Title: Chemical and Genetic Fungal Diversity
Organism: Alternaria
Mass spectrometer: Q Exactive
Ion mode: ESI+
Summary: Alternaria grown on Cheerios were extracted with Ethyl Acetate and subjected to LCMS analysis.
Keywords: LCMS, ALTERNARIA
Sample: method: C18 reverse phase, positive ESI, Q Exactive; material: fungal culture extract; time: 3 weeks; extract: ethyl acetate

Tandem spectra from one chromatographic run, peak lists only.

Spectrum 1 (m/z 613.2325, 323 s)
top (50-100%): 391.0710; 613.2322; 307.0136; 416.1278
high (15-50%): 335.0085; 473.1858; 398.1170; 392.0765; 363.0761; 276.0804
mid (4-15%): 417.1324; 274.0648; 432.0977; 294.0912

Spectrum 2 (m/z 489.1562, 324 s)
top (50-100%): 392.0662; 448.1288
high (15-50%): 336.0038
mid (4-15%): 449.1318; 393.0691; 345.0165; 374.0558
low (0-4%): 350.0555; 278.9824; 334.9956; 391.0580; 419.0899

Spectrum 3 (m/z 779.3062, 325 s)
top (50-100%): 448.1290; 392.0664
high (15-50%): 449.1321
mid (4-15%): 336.0040; 393.0693; 345.0167
low (0-4%): 374.0562; 391.0584; 350.0555

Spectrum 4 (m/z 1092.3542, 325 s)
top (50-100%): 448.1287; 392.0662
high (15-50%): 336.0037
mid (4-15%): 449.1316; 393.0690; 345.0164; 374.0557
low (0-4%): 350.0554; 334.9953

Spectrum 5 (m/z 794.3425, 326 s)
top (50-100%): 391.0711; 392.0676; 448.1291; 579.2276
high (15-50%): 307.0137; 597.2383; 335.0085; 432.0975; 449.1318
mid (4-15%): 580.2310; 363.0757; 393.0696; 336.0048; 598.2431

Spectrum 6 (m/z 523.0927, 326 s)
top (50-100%): 523.0927; 467.0297
mid (4-15%): 362.0082; 468.0326; 411.0143; 466.0215; 345.0055; 397.0248; 363.0149
low (0-4%): 464.2068; 346.0128; 428.0191; 424.0111; 505.1057

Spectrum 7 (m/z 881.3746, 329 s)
top (50-100%): 392.0665; 448.1292; 622.2328
high (15-50%): 449.1324; 393.0691; 684.2686; 623.2357; 419.1758
mid (4-15%): 666.2612; 336.0039; 640.2396; 549.2095; 593.1946; 578.2409

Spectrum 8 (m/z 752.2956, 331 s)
top (50-100%): 448.1290; 392.0665; 555.1910
high (15-50%): 449.1321; 556.1940; 393.0693; 554.1840
mid (4-15%): 336.0040; 345.0165
low (0-4%): 374.0563; 420.1790; 526.1889; 450.1331; 419.1747

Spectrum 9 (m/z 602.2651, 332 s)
top (50-100%): 405.1602
high (15-50%): 419.1759
mid (4-15%): 406.1635; 171.1380; 420.1789
low (0-4%): 392.0730; 393.0779; 240.9670; 254.9826; 203.1071; 319.1535

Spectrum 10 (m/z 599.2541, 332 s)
top (50-100%): 240.9669; 554.1832
high (15-50%): 391.0714; 555.1885; 307.0137; 599.2585; 319.1540; 226.9514; 403.0838; 335.0087; 392.0779; 524.1372
mid (4-15%): 258.9775; 212.9720

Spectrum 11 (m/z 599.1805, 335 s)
top (50-100%): 240.9669; 599.1805; 554.1831
high (15-50%): 555.1885; 226.9512; 524.1370; 403.0837
mid (4-15%): 258.9776; 212.9719; 391.0713; 281.9936; 540.1680; 319.1539; 553.1774

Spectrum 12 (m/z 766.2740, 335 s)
top (50-100%): 448.1288; 392.0664
high (15-50%): 569.1702
mid (4-15%): 449.1319; 336.0038; 393.0692; 525.1806; 345.0163
low (0-4%): 374.0561; 570.1736; 524.1736; 496.1807; 350.0558

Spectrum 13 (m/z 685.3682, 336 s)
top (50-100%): 383.2195; 325.1411
high (15-50%): 229.1564
mid (4-15%): 384.2229; 177.0524; 319.1538; 326.1445
low (0-4%): 288.2897; 198.1129; 230.1599; 320.1573

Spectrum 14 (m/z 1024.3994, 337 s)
top (50-100%): 448.1291; 392.0666
mid (4-15%): 545.2538; 336.0039; 449.1321; 393.0692; 827.2951; 345.0166
low (0-4%): 341.1354; 374.0562; 95.0492; 812.2733; 546.2574; 489.1563

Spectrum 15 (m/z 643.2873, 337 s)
top (50-100%): 325.1411
mid (4-15%): 341.1359; 326.1445

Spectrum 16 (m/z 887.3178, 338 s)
top (50-100%): 569.1703; 525.1808
high (15-50%): 570.1733; 524.1734; 496.1803
mid (4-15%): 497.1854; 510.1573; 526.1844; 376.0474; 349.0607; 405.0866; 482.1655
low (0-4%): 466.1674; 467.1747

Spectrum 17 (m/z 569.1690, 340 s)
top (50-100%): 525.1812; 569.1711
high (15-50%): 524.1736; 496.1802; 526.1862; 497.1852; 510.1575; 376.0475
mid (4-15%): 288.0530; 270.0426; 482.1660; 349.0609; 405.0872; 565.1994

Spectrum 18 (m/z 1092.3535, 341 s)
top (50-100%): 448.1286; 392.0661
high (15-50%): 336.0036
mid (4-15%): 449.1317; 393.0689; 345.0163; 374.0557
low (0-4%): 350.0553; 334.9953; 278.9822

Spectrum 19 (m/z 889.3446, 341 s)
top (50-100%): 448.1291; 392.0665
mid (4-15%): 449.1321; 336.0039; 393.0693; 692.2378; 458.1136; 345.0166; 374.0561
low (0-4%): 489.1560; 391.0594; 350.0560; 334.9958

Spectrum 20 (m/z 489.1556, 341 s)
top (50-100%): 392.0662; 448.1287
high (15-50%): 336.0038
mid (4-15%): 393.0690; 449.1318; 345.0164; 374.0558
low (0-4%): 350.0555; 278.9824; 334.9955; 180.1018; 293.9931

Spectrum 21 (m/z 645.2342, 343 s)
top (50-100%): 448.1292; 392.0666
mid (4-15%): 449.1322; 336.0040; 393.0692; 345.0165
low (0-4%): 326.1444; 374.0559; 325.1408; 350.0553

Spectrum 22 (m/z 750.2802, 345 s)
top (50-100%): 448.1291; 392.0666
mid (4-15%): 449.1323; 119.0856; 336.0039; 393.0693; 437.1933; 553.1768
low (0-4%): 345.0166; 135.0806; 374.0557; 336.1570; 489.1557; 415.2120

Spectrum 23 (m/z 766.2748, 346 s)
top (50-100%): 448.1290; 392.0665
high (15-50%): 569.1703
mid (4-15%): 449.1320; 336.0039; 393.0692; 525.1809; 570.1755; 345.0163
low (0-4%): 374.0559; 437.1936; 524.1739

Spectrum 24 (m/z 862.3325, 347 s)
top (50-100%): 448.1291; 392.0665
high (15-50%): 311.0450
mid (4-15%): 449.1322; 336.0040; 393.0692; 119.0856; 419.1753; 531.1553; 345.0162
low (0-4%): 420.1778; 374.0557; 397.0819; 337.0607

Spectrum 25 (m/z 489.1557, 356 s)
top (50-100%): 392.0664; 448.1290
high (15-50%): 336.0039
mid (4-15%): 449.1321; 393.0693; 345.0167; 374.0559
low (0-4%): 350.0557; 278.9824; 334.9955

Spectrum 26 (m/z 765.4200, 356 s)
top (50-100%): 448.1293; 392.0667
high (15-50%): 568.3167; 312.0766; 286.0614; 311.0689
mid (4-15%): 336.0041; 570.1784; 230.9826; 212.9719; 449.1324; 507.2646; 569.1717; 393.0692

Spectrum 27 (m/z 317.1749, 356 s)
top (50-100%): 60.0447
high (15-50%): 282.2792; 300.2897; 301.1434
mid (4-15%): 301.2929; 283.2826; 153.0183; 246.0887; 56.0498; 207.0654
low (0-4%): 179.0340; 287.1640; 107.0856; 270.2792

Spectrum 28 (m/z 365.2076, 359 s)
top (50-100%): 198.1126
high (15-50%): 242.0548; 323.1254; 325.1408; 168.1020; 324.1287; 243.0584
mid (4-15%): 241.0473; 199.1160; 153.0911; 331.1216
low (0-4%): 165.0547; 181.0860; 365.2050

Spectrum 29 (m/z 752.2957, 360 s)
top (50-100%): 555.1912
high (15-50%): 392.0667; 554.1840; 448.1292; 556.1941
mid (4-15%): 526.1891; 165.0548
low (0-4%): 449.1327; 336.0043; 341.1363; 393.0691; 287.1641; 432.0737

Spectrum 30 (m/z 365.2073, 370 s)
top (50-100%): 198.1125; 325.1409
high (15-50%): 168.1019
mid (4-15%): 199.1160; 153.0910
low (0-4%): 181.0860; 154.0498; 365.2056

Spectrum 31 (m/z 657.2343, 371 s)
top (50-100%): 448.1289; 392.0663
mid (4-15%): 336.0039; 449.1321; 393.0692; 460.1290; 657.2337; 345.0165
low (0-4%): 374.0558

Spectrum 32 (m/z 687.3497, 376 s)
top (50-100%): 547.3035; 687.3478
high (15-50%): 341.1357; 548.3068
mid (4-15%): 668.4056; 669.4091
low (0-4%): 342.1399

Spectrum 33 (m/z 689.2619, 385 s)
top (50-100%): 448.1291; 392.0664; 492.1555
high (15-50%): 548.3067; 404.0664; 460.1291; 436.0925; 336.0037; 449.1323
mid (4-15%): 405.0731; 348.0035; 493.1581; 406.0817; 461.1356

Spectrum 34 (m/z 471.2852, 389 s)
top (50-100%): 304.1906
mid (4-15%): 305.1940; 316.1905; 471.2851

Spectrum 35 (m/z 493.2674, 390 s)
top (50-100%): 493.2671; 326.1726
high (15-50%): 178.0840
mid (4-15%): 135.0805; 327.1758; 367.1979
low (0-4%): 393.1676; 69.0700; 209.1167; 338.1726; 219.1105; 81.0700; 95.0855; 83.0857

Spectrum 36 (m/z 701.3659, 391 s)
top (50-100%): 547.3033; 701.3649
high (15-50%): 341.1357; 548.3067
low (0-4%): 342.1392

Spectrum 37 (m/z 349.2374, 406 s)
top (50-100%): 349.2351; 331.2269; 109.1013; 313.2161
high (15-50%): 191.1797; 141.0547; 123.0442; 95.0856; 121.1012; 95.0492; 135.1169; 81.0700; 303.1587; 295.2056

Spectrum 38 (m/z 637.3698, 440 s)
top (50-100%): 637.3707
high (15-50%): 341.1356
low (0-4%): 358.1332; 597.2092; 342.1388; 357.1300; 184.0733; 313.1401; 147.1171; 323.1252; 325.1400; 359.1379; 70.0874; 81.0699

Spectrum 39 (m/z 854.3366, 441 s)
top (50-100%): 448.1291; 392.0665; 460.1293; 154.0499
high (15-50%): 210.1127; 657.2332; 461.1353; 445.1056; 431.0898; 410.1414; 454.1676
mid (4-15%): 405.0737; 449.1317; 393.0699

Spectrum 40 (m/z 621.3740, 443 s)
top (50-100%): 343.1514; 621.3807
mid (4-15%): 577.2855; 344.1545
low (0-4%): 384.1788; 341.1356; 95.0480; 147.1171; 287.1645

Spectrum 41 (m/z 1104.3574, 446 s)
top (50-100%): 461.1366; 405.0737; 392.0665; 448.1289; 1104.3556; 712.1596
high (15-50%): 154.0499; 460.1287; 459.1215; 445.1057; 431.0891; 753.1854; 364.0472; 210.1127

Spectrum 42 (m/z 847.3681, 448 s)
top (50-100%): 392.0665; 448.1292
high (15-50%): 476.1242; 449.1336; 432.0977; 606.2388
mid (4-15%): 201.1640; 336.0040; 393.0693; 650.2645; 175.1483; 345.0175; 477.1272; 487.1152

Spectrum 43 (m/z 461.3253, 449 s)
top (50-100%): 461.3302
high (15-50%): 69.0700; 425.3058; 365.2839; 143.0705
mid (4-15%): 443.3174; 83.0856; 95.0856; 125.1326; 159.0806; 57.0702; 81.0700; 301.1791; 145.0647

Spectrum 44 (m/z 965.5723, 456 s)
top (50-100%): 481.2921; 507.2714
high (15-50%): 355.2240
mid (4-15%): 482.2953; 508.2747

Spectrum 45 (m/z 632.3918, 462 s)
top (50-100%): 327.1203
mid (4-15%): 328.2610; 328.1238; 306.2792
low (0-4%): 87.0442; 613.4426; 353.2305

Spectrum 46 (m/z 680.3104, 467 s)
top (50-100%): 465.1321; 609.2615
high (15-50%): 680.3098; 412.1570; 637.2941; 438.1445; 610.2653
mid (4-15%): 364.0715; 466.1346; 421.1416; 440.1891; 442.2044; 447.1186; 448.1282

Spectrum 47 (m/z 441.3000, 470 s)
top (50-100%): 247.1330; 201.1639; 69.0700; 441.2935; 400.2481
high (15-50%): 196.0970; 219.1017; 83.0856; 81.0700; 95.0856; 107.0856; 109.1013; 382.2377; 299.1645

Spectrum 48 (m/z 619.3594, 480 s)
top (50-100%): 619.3596; 341.1357
high (15-50%): 323.1253
mid (4-15%): 342.1393; 203.0317
low (0-4%): 339.1202; 216.0394; 325.1411; 324.1287; 190.0241; 287.1642; 229.0473; 184.0733; 81.0698

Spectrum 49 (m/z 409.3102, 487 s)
top (50-100%): 409.3133; 71.0492
high (15-50%): 69.0700; 269.1899; 189.0911
mid (4-15%): 211.1482; 83.0856; 123.1169; 265.1588; 95.0856; 57.0702; 81.0699; 391.2996; 267.1743

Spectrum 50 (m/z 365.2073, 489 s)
top (50-100%): 198.1126
high (15-50%): 306.2791; 168.1019
mid (4-15%): 325.1410; 199.1159; 153.0910
low (0-4%): 62.0603; 181.0860; 104.0706; 365.2068; 324.2896; 154.0499; 69.0700

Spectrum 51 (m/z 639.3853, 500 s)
top (50-100%): 341.1357; 639.3860
mid (4-15%): 342.1391

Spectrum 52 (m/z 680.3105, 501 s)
top (50-100%): 465.1318; 609.2612
high (15-50%): 680.3113; 412.1569; 438.1443; 637.2930; 610.2645; 364.0714
mid (4-15%): 421.1417; 440.1893; 448.1284; 466.1345; 483.2069; 336.0763

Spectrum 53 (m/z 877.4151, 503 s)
top (50-100%): 680.3105; 609.2611; 465.1318; 448.1287; 438.1443
high (15-50%): 392.0659; 662.3007; 681.3135; 483.2066; 412.1568; 364.0715; 637.2924; 607.2460; 610.2645

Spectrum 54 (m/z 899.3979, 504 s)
top (50-100%): 609.2614; 680.3107; 465.1319
high (15-50%): 412.1570; 637.2928; 681.3136; 610.2643; 438.1441; 899.3947
mid (4-15%): 421.1414; 466.1353; 440.1892; 364.0717; 448.1281

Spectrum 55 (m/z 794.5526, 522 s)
top (50-100%): 597.4490; 220.0945
high (15-50%): 319.2242; 794.5537; 598.4524
mid (4-15%): 320.2274; 184.0734; 579.4377
low (0-4%): 221.0977; 81.0699; 301.2138; 457.2331; 67.0544

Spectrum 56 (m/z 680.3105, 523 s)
top (50-100%): 465.1319; 609.2614
high (15-50%): 680.3112; 412.1569; 637.2930; 438.1443; 610.2643
mid (4-15%): 364.0715; 466.1346; 421.1417; 440.1895; 447.1190; 483.2064; 442.2042

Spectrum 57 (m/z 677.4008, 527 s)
top (50-100%): 677.4003
mid (4-15%): 341.1357
low (0-4%): 342.1391; 607.2647; 297.1459; 95.0492; 463.1361; 319.1544; 343.1513; 399.1853; 81.0699; 184.0736; 153.0185; 178.0863

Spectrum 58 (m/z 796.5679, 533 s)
top (50-100%): 599.4645; 184.0735; 220.0945
high (15-50%): 796.5693; 321.2399; 600.4680
mid (4-15%): 377.3201; 86.0965; 283.2634; 319.2243; 320.2276; 221.0980; 215.1275; 598.4523

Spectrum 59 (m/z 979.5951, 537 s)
top (50-100%): 979.5947
high (15-50%): 699.3544; 537.3032
mid (4-15%): 700.3577; 538.3066; 365.1051; 817.5422
low (0-4%): 421.1312; 347.0946; 306.2788; 259.0786; 203.0524; 818.5444

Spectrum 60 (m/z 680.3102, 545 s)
top (50-100%): 465.1317; 609.2611
high (15-50%): 680.3117; 412.1568; 637.2926; 438.1444; 610.2643
mid (4-15%): 466.1345; 421.1420; 440.1892; 364.0714; 442.2043; 336.0760; 483.2068

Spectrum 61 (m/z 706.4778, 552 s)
top (50-100%): 401.2061
high (15-50%): 120.9662; 706.4763
mid (4-15%): 402.2096
low (0-4%): 321.2400; 184.0734

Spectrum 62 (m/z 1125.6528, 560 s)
top (50-100%): 1125.6543
high (15-50%): 845.4116
mid (4-15%): 521.3082; 846.4147; 347.0945; 509.1477; 567.1886
low (0-4%): 801.5481; 683.3591; 85.0273; 97.0272; 91.0378; 365.1047; 527.1578

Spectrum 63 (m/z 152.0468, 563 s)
top (50-100%): 111.0201
high (15-50%): 112.0177; 88.0042
mid (4-15%): 89.0019; 115.9639; 97.0096; 100.0141
low (0-4%): 138.9799; 133.9745; 78.9987

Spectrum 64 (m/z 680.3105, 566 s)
top (50-100%): 465.1319; 609.2615
high (15-50%): 680.3141; 412.1570; 637.2928; 438.1443; 610.2645
mid (4-15%): 421.1415; 466.1349; 364.0715; 440.1895; 448.1274; 447.1192; 336.0763

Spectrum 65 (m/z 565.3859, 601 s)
top (50-100%): 287.1641; 565.3858
high (15-50%): 165.0547; 184.1696
mid (4-15%): 288.1674; 139.0390; 231.1015; 232.1089; 205.0858; 133.1013; 255.1377; 209.1327
low (0-4%): 135.1169; 170.1538

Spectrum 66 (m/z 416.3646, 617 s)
top (50-100%): 151.0754; 416.3648
high (15-50%): 150.0676; 191.1068
mid (4-15%): 152.0823; 164.0832; 177.0910
low (0-4%): 205.1225; 192.1105; 122.0726

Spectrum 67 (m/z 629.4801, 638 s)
top (50-100%): 474.3132; 586.4382; 530.3761
high (15-50%): 418.2505; 475.3165; 587.4413; 362.1879
mid (4-15%): 531.3796; 419.2538; 57.0702
low (0-4%): 306.1269; 306.2784

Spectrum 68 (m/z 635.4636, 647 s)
top (50-100%): 635.4639
high (15-50%): 495.4173
mid (4-15%): 163.0365; 496.4204
low (0-4%): 306.2790; 307.2828; 308.2859; 62.0602; 69.9863

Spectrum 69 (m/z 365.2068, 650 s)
top (50-100%): 198.1127
high (15-50%): 325.1410; 168.1020
mid (4-15%): 199.1160; 153.0911; 319.1544; 306.2792
low (0-4%): 181.0858; 180.1019; 320.1590

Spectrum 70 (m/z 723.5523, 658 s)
top (50-100%): 723.5524
high (15-50%): 445.3287; 579.4385
mid (4-15%): 301.2140; 306.2776; 446.3311; 580.4412
low (0-4%): 308.2954; 445.3881; 163.0386; 81.0700; 60.0812; 59.0605; 57.0703

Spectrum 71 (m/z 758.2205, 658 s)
top (50-100%): 299.0617
high (15-50%): 91.0574; 359.0284; 167.0555; 239.0950; 225.0430; 114.0734; 355.0698; 429.0886; 415.0367
mid (4-15%): 300.0623; 503.1075; 344.9764; 281.0505

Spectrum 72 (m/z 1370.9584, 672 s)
top (50-100%): 495.2658; 663.4531; 551.3289
high (15-50%): 607.3910; 439.2029; 496.2692; 664.4565; 552.3322; 608.3943
mid (4-15%): 440.2065; 383.1403; 708.5100; 665.4600; 497.2720

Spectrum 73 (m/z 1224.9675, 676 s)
top (50-100%): 306.2790
high (15-50%): 495.2658; 324.2895; 607.3910; 282.2791; 663.4529; 551.3288; 439.2029
mid (4-15%): 300.2896; 383.1403; 307.2837; 496.2691; 664.4564; 608.3944

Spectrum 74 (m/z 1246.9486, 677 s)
top (50-100%): 584.5007
high (15-50%): 685.4339; 585.5040
mid (4-15%): 686.4377

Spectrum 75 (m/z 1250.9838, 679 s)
top (50-100%): 306.2789; 495.2654
high (15-50%): 324.2893; 439.2028; 551.3286; 308.2944; 607.3907; 663.4526
mid (4-15%): 383.1401; 326.3050; 496.2686; 307.2844; 552.3315; 608.3939

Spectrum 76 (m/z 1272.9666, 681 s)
top (50-100%): 610.5157
high (15-50%): 611.5189; 685.4339
low (0-4%): 686.4366

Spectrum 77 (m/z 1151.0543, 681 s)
top (50-100%): 306.2791
high (15-50%): 324.2896; 307.2831
mid (4-15%): 308.2945; 325.2930; 282.2792; 326.3052
low (0-4%): 300.2898; 309.3000

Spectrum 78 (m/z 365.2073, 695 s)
top (50-100%): 198.1126
high (15-50%): 325.1410; 168.1019
mid (4-15%): 199.1160; 319.1541; 306.2796; 153.0910
low (0-4%): 154.0497; 181.0857; 329.2101; 347.2231; 365.2045

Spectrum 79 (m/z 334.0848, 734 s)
top (50-100%): 293.0582; 288.0530; 270.0424
high (15-50%): 334.0848; 311.0689
mid (4-15%): 294.0611; 158.9739; 252.0310; 289.0559; 271.0449; 176.9845
low (0-4%): 287.0565; 312.0715

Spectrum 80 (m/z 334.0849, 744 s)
top (50-100%): 293.0583; 288.0530; 270.0424
high (15-50%): 311.0688
mid (4-15%): 334.0849; 294.0612; 158.9740; 252.0310; 289.0558; 271.0451
low (0-4%): 176.9845; 312.0717

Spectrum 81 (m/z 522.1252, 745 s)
top (50-100%): 335.1667
high (15-50%): 333.1505; 499.1084; 481.0980; 453.7304
mid (4-15%): 376.1928; 336.1700; 522.1246; 375.7559; 331.1355; 336.8034; 308.8073; 431.7465
low (0-4%): 353.1749
